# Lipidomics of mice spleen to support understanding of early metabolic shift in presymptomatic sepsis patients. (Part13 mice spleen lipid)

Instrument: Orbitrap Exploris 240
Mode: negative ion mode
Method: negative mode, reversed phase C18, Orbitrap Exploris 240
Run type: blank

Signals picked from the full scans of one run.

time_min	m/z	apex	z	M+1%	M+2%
21.07	1018.747	7.7e4	-	-	-
21.07	1000.761	7.0e4	-	-	-
21.07	384.874	6.8e4	-	-	-
21.07	909.785	6.5e4	-	-	-
21.07	542.840	6.2e4	-	-	-
21.08	696.860	1.3e5	1	30	-
21.08	860.781	1.1e5	-	-	-
21.08	724.809	9.8e4	-	-	-
21.08	678.814	5.6e4	-	-	-
21.09	656.824	8.4e4	-	-	-
21.09	922.756	7.3e4	-	-	-
21.09	786.780	5.6e4	-	-	-
21.10	390.892	8.1e4	-	-	-
21.10	588.836	7.8e4	-	-	-
21.10	572.852	6.3e4	-	-	-
21.12	712.837	1.6e5	1	24	-
21.12	728.812	7.3e4	-	-	-
21.12	876.761	6.4e4	-	-	-
21.12	391.887	6.4e4	-	-	-
21.12	770.800	5.5e4	-	-	-
21.13	560.886	1.4e5	-	-	-
21.13	492.898	1.3e5	1	26	-
21.13	452.862	7.5e4	-	-	-
21.13	592.837	6.8e4	-	-	-
21.13	796.800	5.7e4	-	-	-
21.14	832.773	6.4e4	-	-	-
21.15	424.911	1.4e5	-	-	-
21.15	582.820	7.0e4	-	-	-
21.16	644.850	1.8e5	-	-	-
21.16	660.825	7.6e4	-	-	-
21.17	576.863	2.1e5	1	16	-
21.17	520.849	6.9e4	-	-	-
21.18	774.808	7.5e4	-	-	-
21.19	272.959	1.4e5	-	-	-
21.19	690.844	7.4e4	1	41	-
21.19	524.850	6.7e4	-	-	-
21.21	650.807	6.5e4	-	-	-
21.22	508.876	2.3e5	-	-	-
21.22	706.821	1.0e5	-	-	-
21.23	836.779	5.5e4	-	-	-
21.24	622.857	9.3e4	-	-	-
21.24	501.859	5.5e4	-	-	-
21.25	252.927	9.7e4	-	-	-
21.26	356.923	9.3e4	1	20	-
21.26	514.832	7.1e4	-	-	-
21.27	305.927	5.5e4	-	-	-
21.28	644.790	9.2e4	-	-	-
21.29	290.934	9.4e4	-	-	-
21.29	618.786	8.4e4	-	-	-
21.30	554.869	1.1e5	-	-	-
21.32	289.938	9.5e4	-	-	-
21.32	712.777	6.5e4	-	-	-
21.37	768.791	9.1e4	-	-	-
21.39	622.793	5.8e4	-	-	-
21.48	774.747	6.5e4	-	-	-
21.60	352.853	1.9e5	-	-	-
21.60	241.946	1.4e5	-	-	-
21.60	482.811	1.2e5	-	-	-
21.60	550.798	5.8e4	-	-	-
21.60	307.936	5.6e4	-	-	-
